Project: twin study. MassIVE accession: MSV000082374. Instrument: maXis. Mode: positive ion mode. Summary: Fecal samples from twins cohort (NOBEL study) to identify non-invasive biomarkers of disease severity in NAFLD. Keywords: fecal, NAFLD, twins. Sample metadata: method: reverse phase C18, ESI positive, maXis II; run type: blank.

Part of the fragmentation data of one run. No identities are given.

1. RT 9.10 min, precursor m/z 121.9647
mass	Height
121.0940	493
121.9646	10000
122.0949	2629

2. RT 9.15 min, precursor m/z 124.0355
mass	Height
83.0597	917
124.0361	10000

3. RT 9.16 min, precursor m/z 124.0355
mass	Height
80.0463	1171
83.0640	2293
124.0357	10000

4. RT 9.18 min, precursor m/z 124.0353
mass	Height
81.0693	982
83.0611	1018
84.0443	982
85.0427	582
124.0353	10000

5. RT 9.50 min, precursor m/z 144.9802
mass	Height
121.9647	10000
123.9606	364
131.9612	1204
144.9814	1635

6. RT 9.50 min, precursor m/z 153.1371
mass	Height
106.0584	317
111.0754	466
153.1370	10000

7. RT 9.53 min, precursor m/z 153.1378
mass	Height
96.0799	1116
153.1385	10000

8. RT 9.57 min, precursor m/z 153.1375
mass	Height
110.0687	1180
130.9716	349
153.1370	10000

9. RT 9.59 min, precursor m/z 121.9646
mass	Height
80.0528	619
94.0615	504
98.9504	321
103.9469	321
116.9755	551
121.9639	10000

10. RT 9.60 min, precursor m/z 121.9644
mass	Height
80.9422	357
103.9527	374
121.9640	10000

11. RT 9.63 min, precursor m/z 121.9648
mass	Height
83.0588	994
93.0206	695
121.9645	10000

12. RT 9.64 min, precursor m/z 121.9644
mass	Height
103.9584	643
121.9646	10000

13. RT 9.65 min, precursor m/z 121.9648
mass	Height
80.9372	339
121.9644	10000

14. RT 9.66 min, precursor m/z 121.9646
mass	Height
121.0961	915
121.9660	10000
122.0982	1438

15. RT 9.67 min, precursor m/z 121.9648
mass	Height
108.0667	371
121.9644	10000

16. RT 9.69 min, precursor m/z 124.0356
mass	Height
83.0594	639
124.0353	10000

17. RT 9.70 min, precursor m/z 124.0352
mass	Height
122.9691	208
123.0893	1685
123.9617	2148
124.0370	3076
124.0854	10000

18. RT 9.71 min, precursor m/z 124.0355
mass	Height
82.9356	415
107.0583	1365
121.9674	683
124.0358	10000

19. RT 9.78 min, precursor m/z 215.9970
mass	Height
80.9510	5322
87.9796	4194
104.9831	3872
130.0574	4839
151.0427	3225
158.9696	4517
160.9709	4517
171.0419	2903
173.9889	10000
175.0623	2903
175.9902	3547
194.0141	5000
195.0035	3547
214.2565	4355

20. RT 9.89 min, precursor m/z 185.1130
mass	Height
85.0987	625
96.0510	764
114.9528	798
121.9663	660
132.9683	486
159.0957	798
179.9754	1284
185.1127	10000

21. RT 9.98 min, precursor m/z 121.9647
mass	Height
83.0566	153
104.9588	196
105.9505	183
121.9651	10000

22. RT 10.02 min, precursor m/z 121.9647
mass	Height
81.0707	278
93.0505	399
94.0561	254
94.0686	519
96.9945	278
121.9646	10000

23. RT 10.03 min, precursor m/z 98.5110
mass	Height
77.9978	1241
78.9967	320
86.0048	334
86.8650	427
87.0028	10000
88.0033	3525
90.9456	654
92.9515	334
95.0062	320
96.0085	7368
97.0085	5566

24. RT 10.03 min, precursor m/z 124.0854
mass	Height
78.0013	605
82.0665	363
84.9589	432
90.9471	4343
91.9566	744
99.9470	4861
100.9462	1124
101.0066	536
101.9420	917
107.9405	225
108.9560	432
109.9582	432
113.9467	467
113.9641	2786
115.9635	744
116.9706	1886
117.9560	1349
124.0853	10000

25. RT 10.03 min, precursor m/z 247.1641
mass	Height
124.0861	10000
125.0897	2325
141.9615	465
148.0867	997
155.9710	631
165.1127	432
166.9760	565
195.1338	515
196.0722	432
197.9489	515
205.8707	382
206.1499	465
213.8859	332
223.9570	515
225.8790	565
226.9001	415
235.1577	332
247.1624	1561
